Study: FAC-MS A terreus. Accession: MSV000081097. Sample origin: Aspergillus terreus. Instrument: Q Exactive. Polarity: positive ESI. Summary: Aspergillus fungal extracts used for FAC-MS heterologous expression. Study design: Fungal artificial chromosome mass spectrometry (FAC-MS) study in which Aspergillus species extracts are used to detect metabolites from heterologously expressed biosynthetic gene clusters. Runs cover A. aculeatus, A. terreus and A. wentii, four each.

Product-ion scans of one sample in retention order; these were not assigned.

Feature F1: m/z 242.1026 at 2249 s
mz,intensity
95.0861,4
113.0601,4
121.1015,3
182.0967,7
184.1124,4
196.1123,9
210.0762,100
211.0796,8
225.0660,13
225.0945,15

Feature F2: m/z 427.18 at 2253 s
mz,intensity
105.0340,77
106.0373,4
133.1014,3
134.0602,19
173.0962,6
191.1067,17
203.0338,8
217.0497,4
235.0756,5
249.0660,67
250.0697,7
263.0704,3
275.0706,8
289.1223,7
303.0663,4
317.1174,10
338.1287,6
345.1118,3
364.1078,8
382.1185,100
383.1223,16

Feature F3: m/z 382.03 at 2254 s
mz,intensity
105.0340,100
134.0603,38
249.0661,86
250.0697,5
338.1288,4
364.1081,12

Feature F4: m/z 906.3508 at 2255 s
mz,intensity
120.0812,6
173.0965,3
191.1069,5
249.0661,11
362.1386,4
368.1391,100
369.1424,15

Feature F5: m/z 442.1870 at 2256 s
mz,intensity
69.0707,52
175.1121,12
203.0339,9
235.0755,7
247.0752,7
251.1069,10
263.0706,83
264.0738,7
275.0704,54
279.1020,19
281.0810,10
289.0499,15
293.0813,11
295.0972,10
307.0968,100
308.0999,11
319.0604,11
321.0762,23
331.1326,69
332.1357,11
351.0865,10
357.1122,11

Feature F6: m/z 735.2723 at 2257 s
mz,intensity
105.0341,3
120.0811,8
249.0662,13
368.1392,100
369.1428,12
382.1186,3

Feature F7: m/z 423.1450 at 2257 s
mz,intensity
105.0339,100
106.0372,5
134.0602,32
173.0963,8
249.0659,83
250.0693,8
317.1174,6
338.1287,5
364.1076,13
382.1184,52
383.1219,9

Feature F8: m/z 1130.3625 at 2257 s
mz,intensity
105.0340,28
120.0810,9
134.0601,7
249.0660,41
368.1389,100
369.1425,10
382.1184,90
383.1218,9

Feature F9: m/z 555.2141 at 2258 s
mz,intensity
69.0707,28
130.0654,38
160.0759,56
173.0963,100
184.1125,41
196.1124,31
208.0760,31
212.1072,33
222.0917,47
329.1171,85
345.1121,39
362.1383,56
363.1472,28
371.1026,50
379.1436,46
383.1023,33
391.1177,85
407.1393,43
423.1447,50
425.1497,27
449.1501,34
453.1453,33

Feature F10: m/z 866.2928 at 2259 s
mz,intensity
120.0812,8
173.0964,5
191.1071,7
249.0662,12
368.1393,100
369.1431,12

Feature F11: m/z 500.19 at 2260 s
mz,intensity
145.1015,4
155.0857,9
173.0964,87
174.0997,21
191.1069,100
192.1102,26
329.1172,3

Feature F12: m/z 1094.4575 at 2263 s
mz,intensity
130.0654,16
160.0759,46
195.1046,17
196.1125,26
208.0760,16
222.0917,25
351.1490,11
362.1384,49
363.1466,19
371.1028,24
379.1446,36
383.1019,21
407.1399,33
425.1507,28
437.1505,18
449.1505,32
453.1456,66
465.1458,22
483.1561,17
503.1971,17
521.2077,100
522.2111,17

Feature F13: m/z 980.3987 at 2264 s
mz,intensity
130.0654,18
160.0759,47
195.1046,20
196.1125,30
208.0759,18
222.0916,26
362.1385,52
363.1470,23
371.1027,32
379.1441,33
383.1023,19
407.1395,33
425.1501,23
437.1497,16
449.1505,37
450.1569,11
453.1454,59
465.1455,20
483.1559,17
503.1972,17
521.2077,100
522.2111,13

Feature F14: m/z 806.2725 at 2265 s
mz,intensity
105.0339,72
134.0602,18
249.0660,62
250.0694,4
338.1284,6
364.1079,10
382.1185,100
383.1220,11

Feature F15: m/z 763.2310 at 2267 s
mz,intensity
95.0497,3
105.0340,62
134.0603,15
249.0662,61
250.0697,4
338.1281,5
364.1081,7
368.1395,4
382.1189,100
383.1223,13

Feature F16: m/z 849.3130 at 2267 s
mz,intensity
175.1120,100
176.1153,5
203.0341,7
275.0705,4
281.0811,3
307.0967,20
309.0760,4
331.1327,19
347.1277,3
365.1383,3
368.1396,7
389.1384,3
393.1339,5

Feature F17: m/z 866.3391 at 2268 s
mz,intensity
175.1120,100
176.1153,5
203.0342,13
253.0862,13
263.0706,5
265.0865,4
275.0705,4
281.0812,19
291.0655,5
293.0812,9
307.0967,18
309.0760,16
319.0604,4
323.0915,6
331.1329,19
337.0706,9
347.1276,4
365.1386,4
368.1395,29
369.0970,19
369.1429,4
393.1339,8

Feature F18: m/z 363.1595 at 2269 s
mz,intensity
69.0707,6
97.0653,4
99.0447,4
149.0233,4
263.0705,7
263.1071,5
275.0706,18
279.1018,11
307.0968,100
308.0999,10
313.1227,4
331.1329,72
332.1358,8
345.1489,5
363.1591,8

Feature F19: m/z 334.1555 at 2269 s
mz,intensity
86.0972,9
97.0653,2
105.0341,3
249.0663,38
250.0696,3
262.0739,4
263.0820,7
275.0814,1
289.1332,1
291.1498,1
299.1184,3
317.1287,29
318.1323,3
334.1548,100

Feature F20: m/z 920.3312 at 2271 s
mz,intensity
105.0340,42
134.0602,11
160.0759,15
195.1046,7
196.1126,9
208.0755,7
222.0916,10
249.0660,44
338.1277,6
362.1379,13
363.1466,7
364.1079,7
368.1395,19
371.1021,8
379.1444,11
382.1185,100
383.1020,6
383.1233,10
407.1392,8
449.1498,10
453.1464,9
521.2061,8

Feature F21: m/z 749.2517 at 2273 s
mz,intensity
105.0340,37
120.0812,9
134.0603,9
249.0662,44
338.1291,3
364.1081,4
368.1392,100
369.1429,10
382.1189,57
383.1223,5

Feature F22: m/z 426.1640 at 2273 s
mz,intensity
175.1121,100
176.1154,23
203.0342,8
263.0706,3
275.0706,6
307.0968,11
308.1002,5
309.0762,3
319.1331,3
320.1393,3
331.1329,8
332.1364,4

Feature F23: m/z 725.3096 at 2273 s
mz,intensity
120.0812,8
198.1280,14
249.0662,12
368.1391,100
369.1425,13

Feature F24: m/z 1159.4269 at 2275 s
mz,intensity
120.0811,6
249.0660,12
368.1378,100
369.1429,12

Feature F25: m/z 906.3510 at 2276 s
mz,intensity
120.0811,8
160.0758,4
195.1045,3
196.1124,3
249.0660,11
362.1381,4
368.1388,100
369.1424,12
453.1453,4
521.2078,3

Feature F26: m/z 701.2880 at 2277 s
mz,intensity
120.0811,8
249.0662,23
334.1548,89
335.1582,9
368.1394,100
369.1427,14

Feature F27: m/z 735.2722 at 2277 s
mz,intensity
120.0811,9
249.0661,13
368.1385,100
369.1428,12

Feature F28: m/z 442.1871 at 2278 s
mz,intensity
175.1119,100
176.1152,7
203.0341,10
235.0753,5
237.0911,6
253.0861,18
263.0704,9
265.0862,6
275.0704,6
281.0810,21
291.0653,10
293.0809,9
307.0965,14
309.0758,18
319.0601,4
319.1330,4
323.0912,7
331.1326,12
337.0703,8
347.1276,3
369.0966,6

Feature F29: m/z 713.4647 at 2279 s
mz,intensity
60.0452,88
95.0861,4
280.2997,5
292.2994,5
298.3108,7
310.3105,52
311.3137,5
328.3208,58
329.3232,5
345.0871,3
346.3311,100
347.3344,11
368.1394,32
369.1430,10

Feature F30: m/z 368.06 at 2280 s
mz,intensity
91.0548,4
105.0339,14
120.0811,59
130.0652,5
234.0789,6
249.0659,100
250.0694,5
277.0847,15
307.1230,3
323.1176,12
350.1280,4
351.1123,15

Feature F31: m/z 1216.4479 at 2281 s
mz,intensity
120.0811,8
249.0660,16
368.1378,100
369.1430,13

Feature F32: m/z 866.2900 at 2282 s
mz,intensity
175.1120,100
176.1154,4
203.0342,12
253.0863,11
263.0706,6
265.0863,4
275.0705,4
281.0812,20
291.0655,5
293.0812,8
307.0967,17
309.0760,17
319.0605,4
323.0916,7
331.1328,20
337.0707,10
347.1278,5
365.1386,4
368.1394,31
369.0971,19
389.1388,4
393.1338,9

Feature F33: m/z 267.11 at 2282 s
mz,intensity
98.9847,19
120.0448,73
123.0807,3
225.0660,4
249.0661,100
250.0697,35

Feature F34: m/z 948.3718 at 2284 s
mz,intensity
208.0762,4
210.0554,4
249.0661,6
250.0864,5
367.1074,7
368.1394,45
369.1418,5
380.1027,6
381.0869,4
407.1403,8
419.1398,4
423.1343,4
434.1270,5
435.1342,12
437.1497,4
449.1506,100
450.1553,11
452.1364,9
453.1454,13
465.1452,5
503.1967,11
521.2070,8

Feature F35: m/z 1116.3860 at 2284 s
mz,intensity
105.0340,10
120.0812,7
249.0662,19
368.1389,100
369.1427,13
382.1188,30
383.1221,3

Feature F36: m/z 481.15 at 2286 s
mz,intensity
69.0707,13
155.0858,6
158.0603,13
170.0603,6
173.0964,100
174.0998,6
175.1119,5
182.0603,5
187.0757,4
210.0554,12
331.1322,7
339.1133,6
341.1295,5
367.1081,20
368.1391,8
375.1230,35
376.1263,5
383.1031,5
385.1190,8
387.1230,17
393.1339,23
403.1184,23

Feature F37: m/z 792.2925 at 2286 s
mz,intensity
120.0812,10
249.0661,13
368.1387,100
369.1429,9

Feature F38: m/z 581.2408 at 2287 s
mz,intensity
69.0707,7
85.0403,4
130.0654,4
158.0601,11
170.0966,4
208.0760,5
249.0664,6
367.1077,7
368.1393,43
369.1422,6
380.1028,9
381.0868,9
394.0948,5
407.1398,8
434.1257,6
435.1340,11
448.1671,4
449.1504,100
450.1544,20
452.1359,5
453.1448,5
503.1977,10

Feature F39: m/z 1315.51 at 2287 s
mz,intensity
184.1126,4
194.0603,5
208.0761,5
249.0664,5
367.1079,5
368.1393,39
369.1407,6
380.1017,5
407.1406,8
423.1361,5
434.1267,4
435.1352,16
445.1545,6
448.1668,6
449.1507,100
450.1549,18
452.1378,14
453.1451,19
463.1671,6
465.1463,6
503.1979,10
521.2073,15

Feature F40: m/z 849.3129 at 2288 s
mz,intensity
175.1119,100
176.1153,4
203.0341,7
275.0704,4
281.0811,3
307.0966,18
309.0757,3
331.1326,18
347.1279,3
368.1392,10
389.1389,4
393.1336,5

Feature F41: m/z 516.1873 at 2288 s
mz,intensity
173.0963,100
174.0996,8
191.1069,38
192.1106,3
261.0399,5
343.1321,3
375.1229,23
376.1264,4
387.1231,30
388.1259,5
393.1337,28
394.1376,4
403.1183,31
404.1216,6
413.1029,5
431.1139,5
449.1244,6

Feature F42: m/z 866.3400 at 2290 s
mz,intensity
120.0811,8
175.1120,53
203.0341,6
249.0661,11
253.0862,6
281.0810,10
293.0810,5
307.0967,9
309.0758,10
323.0915,4
331.1328,10
337.0705,5
368.1392,100
369.0970,9
369.1425,13
393.1334,4

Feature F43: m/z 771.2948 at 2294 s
mz,intensity
60.0453,3
120.0448,62
146.0238,4
239.0817,100
239.1179,21
240.0854,6
267.1131,3
368.1393,20
369.1430,6

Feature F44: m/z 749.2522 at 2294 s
mz,intensity
105.0340,32
120.0812,8
134.0603,8
249.0662,44
364.1079,4
368.1394,100
369.1427,9
382.1189,52
382.1546,10
383.1223,5

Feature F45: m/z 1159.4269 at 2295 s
mz,intensity
120.0811,6
249.0660,11
270.1854,4
288.1960,12
368.1379,100
369.1429,11
373.2121,3

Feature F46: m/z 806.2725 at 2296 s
mz,intensity
105.0340,16
120.0811,8
249.0661,24
368.1391,100
369.1426,8
382.1189,20
382.1549,6

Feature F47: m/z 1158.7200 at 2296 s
mz,intensity
120.0812,6
249.0662,11
270.1856,6
288.1961,18
355.2017,5
368.1383,100
369.1429,5
373.2123,5
387.2644,3
454.2712,4
472.2821,5

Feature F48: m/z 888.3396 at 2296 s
mz,intensity
83.0498,8
120.0810,9
184.1124,10
210.0913,8
212.1074,7
249.0660,12
368.1391,100
369.1426,17
371.1031,3
435.1349,4
453.1455,4

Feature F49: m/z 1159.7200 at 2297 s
mz,intensity
120.0810,7
249.0659,12
270.1853,5
288.1958,13
289.1992,3
355.2006,3
368.1377,100
369.1427,15
373.2120,3
472.2812,3

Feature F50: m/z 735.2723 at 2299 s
mz,intensity
120.0811,9
249.0661,13
368.1389,100
369.1426,12

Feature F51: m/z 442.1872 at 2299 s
mz,intensity
175.1120,100
176.1153,6
203.0341,12
235.0756,6
237.0913,6
253.0862,20
263.0705,9
265.0864,6
275.0707,5
281.0811,22
291.0653,9
293.0811,9
295.0970,3
307.0967,13
309.0759,17
319.0601,5
319.1326,5
323.0912,6
331.1327,12
337.0705,9
347.1278,3
369.0971,7

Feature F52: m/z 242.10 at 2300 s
mz,intensity
95.0862,4
109.1017,4
113.0601,3
121.1015,3
123.0809,3
210.0764,100
211.0797,7
225.0661,13

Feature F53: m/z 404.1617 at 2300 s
mz,intensity
120.0447,74
120.0810,3
121.0480,3
146.0238,14
239.0817,100
239.1169,3
240.0852,9

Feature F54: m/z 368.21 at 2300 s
mz,intensity
91.0549,5
105.0341,14
120.0812,58
130.0655,4
234.0793,6
249.0662,100
250.0696,10
277.0849,13
323.1181,12
350.1290,4
351.1128,15

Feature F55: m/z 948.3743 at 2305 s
mz,intensity
208.0761,4
249.0660,5
367.1079,5
368.1396,29
380.1031,7
381.0874,5
393.1241,4
407.1399,8
409.1552,4
419.1401,4
423.1354,5
425.1512,4
434.1272,4
435.1349,13
448.1667,5
449.1506,100
450.1555,13
452.1372,10
453.1452,13
465.1463,4
503.1961,9
521.2061,8

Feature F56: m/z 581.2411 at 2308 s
mz,intensity
69.0707,6
85.0403,5
182.0970,5
184.1124,4
208.0762,6
239.0816,5
250.0865,4
366.1241,5
367.1058,5
368.1395,4
371.1023,4
380.1040,12
381.0878,8
394.0958,4
407.1398,9
434.1277,4
435.1350,9
449.1506,100
450.1546,21
452.1360,4
453.1442,6
503.1968,7

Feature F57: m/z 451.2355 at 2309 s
mz,intensity
72.0815,15
120.0447,7
134.0966,100
135.0999,5
162.0915,7
163.0867,8
191.0817,17
268.2639,4
281.1285,3

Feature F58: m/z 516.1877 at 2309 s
mz,intensity
173.0964,100
174.0997,6
191.1069,26
261.0398,7
375.1230,11
387.1230,20
393.1338,16
403.1185,20
405.1340,4
413.1031,4
421.1292,3
431.1138,3
449.1241,6

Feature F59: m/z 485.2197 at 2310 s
mz,intensity
69.0707,17
123.0807,4
130.0654,3
184.1124,9
198.1283,8
215.1758,6
244.0720,25
282.1243,6
353.1395,13
357.1345,93
358.1377,11
369.1356,9
381.1350,15
399.1458,100
400.1493,14
411.1456,5
425.1974,6
467.2091,4

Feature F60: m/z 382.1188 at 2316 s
mz,intensity
95.0497,3
105.0340,100
106.0373,3
134.0602,39
249.0661,88
250.0697,7
338.1285,5
351.1128,3
364.1080,12
382.1190,29
